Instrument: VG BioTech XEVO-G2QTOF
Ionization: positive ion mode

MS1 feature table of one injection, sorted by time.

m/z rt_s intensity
161.966 819 1.8e2
193.922 819 1.6e2
145.929 820 3.0e2
130.010 820 1.7e2
186.979 821 1.3e2
156.970 821 1.3e2
153.126 821 1.2e2
149.932 821 1.4e2
161.973 821 1.3e2
107.953 822 2.0e2
169.976 822 2.4e2
154.990 822 1.5e2
137.962 822 1.3e2
139.963 823 5.3e2
158.002 825 2.7e2
114.971 825 1.1e2
142.959 825 5.0e2
235.873 825 1.2e2
97.970 825 3.6e2
116.946 826 1.3e2
117.930 826 1.3e2
143.958 827 5.7e2
131.969 827 1.4e2
164.949 827 2.7e2
187.959 827 2.0e2
100.933 827 1.6e2
114.966 827 1.1e2
263.862 827 1.1e2
130.009 828 1.6e2
241.886 828 1.4e2
157.997 828 1.4e2
106.991 828 1.4e2
241.883 828 1.4e2
147.933 828 1.3e2
161.971 828 1.1e2
184.990 829 1.8e2
154.993 829 1.2e2
111.968 829 1.4e2
263.868 829 1.3e2
145.930 830 2.8e2
130.005 830 1.7e2
116.946 830 1.7e2
156.965 831 2.8e2
182.961 831 2.3e2
114.970 831 1.6e2
100.930 831 1.6e2
131.973 831 1.1e2
154.969 831 1.3e2
145.950 834 1.6e2
100.933 834 1.5e2
154.989 834 1.4e2
147.935 834 1.2e2
89.942 834 1.1e2
97.969 835 4.6e2
146.937 835 4.5e2
187.963 835 2.0e2
114.967 835 1.2e2
117.932 836 2.3e2
171.991 836 1.2e2
133.951 837 1.2e2
90.947 837 1.2e2
145.955 837 1.7e2
159.972 837 5.0e2
235.864 837 1.3e2
276.893 837 1.2e2
246.860 838 1.6e2
154.968 838 1.5e2
159.965 838 5.1e2
136.954 838 4.0e2
163.966 838 1.2e2
140.995 839 1.3e2
107.950 840 2.6e2
154.964 840 1.4e2
223.061 840 1.1e2
142.961 840 5.1e2
158.003 840 2.6e2
164.951 840 2.3e2
106.991 840 1.1e2
147.931 841 1.7e2
163.940 843 5.4e2
258.886 843 1.3e2
130.011 843 1.2e2
154.970 843 1.5e2
136.952 844 3.1e2
96.962 844 1.8e2
158.007 844 1.7e2
142.958 844 3.1e2
172.978 845 1.3e2
117.934 845 4.1e2
158.001 845 2.8e2
106.991 845 1.9e2
154.990 845 1.1e2
187.964 846 1.7e2
164.947 846 2.0e2
153.953 846 1.1e2
163.937 846 5.4e2
156.968 846 1.7e2
154.967 846 1.3e2
146.937 847 3.6e2
145.930 847 3.3e2
258.886 847 1.9e2
154.962 848 1.2e2
223.059 848 1.1e2
131.932 848 1.6e2
164.951 849 1.9e2
102.012 849 1.1e2
158.001 850 2.3e2
201.957 850 1.4e2
142.956 852 2.0e2
96.957 852 1.1e2
96.960 852 2.8e2
146.939 852 2.2e2
140.992 852 1.1e2
97.968 852 3.3e2
147.929 853 1.1e2
113.967 853 3.3e2
154.967 853 1.7e2
172.958 853 1.1e2
182.965 854 1.1e2
145.954 854 1.7e2
130.007 855 1.5e2
100.930 855 1.2e2
145.932 855 2.4e2
172.973 855 1.4e2
163.935 856 2.7e2
184.985 856 2.8e2
169.974 856 2.5e2
161.970 857 1.7e2
187.959 857 1.7e2
145.928 857 3.3e2
142.962 857 2.3e2
102.014 857 1.2e2
171.992 858 2.2e2
145.930 858 3.4e2
258.885 858 1.8e2
164.950 858 1.1e2
161.973 859 1.9e2
154.965 859 1.6e2
147.931 859 1.3e2
158.004 859 2.6e2
187.965 859 1.5e2
111.018 861 1.6e2
136.953 861 2.4e2
107.950 861 3.3e2
258.881 861 1.2e2
142.957 862 2.3e2
199.987 862 1.6e2
131.929 862 1.1e2
156.964 862 2.6e2
130.006 862 3.0e2
303.881 862 1.3e2
133.949 863 1.3e2
161.969 863 2.0e2
187.961 864 1.4e2
128.968 864 1.1e2
106.993 864 1.5e2
182.961 864 1.5e2
89.938 864 1.2e2
145.955 864 1.2e2
146.937 865 2.5e2
171.989 865 1.9e2
169.976 865 1.2e2
186.982 865 1.8e2
164.946 865 1.3e2
275.884 865 1.2e2
187.955 866 1.5e2
161.966 866 1.4e2
156.968 866 2.3e2
139.959 867 1.9e2
147.932 867 1.1e2
145.929 867 3.0e2
187.961 867 1.3e2
163.938 868 4.8e2
140.995 868 1.2e2
159.966 868 5.3e2
184.983 869 3.0e2
112.953 870 1.2e2
96.960 871 2.8e2
182.957 871 1.1e2
142.962 872 2.6e2
102.015 872 1.4e2
169.979 872 2.2e2
149.931 872 1.1e2
182.960 873 1.5e2
102.011 873 1.4e2
149.928 874 1.1e2
131.972 874 1.1e2
136.951 874 2.3e2
142.959 875 2.4e2
143.955 875 1.4e2
187.959 875 1.3e2
153.126 875 1.1e2
146.935 875 2.9e2
184.988 876 2.3e2
258.881 876 1.3e2
126.954 876 1.2e2
131.928 876 1.1e2
171.992 876 2.0e2
156.964 877 2.4e2
153.131 877 1.3e2
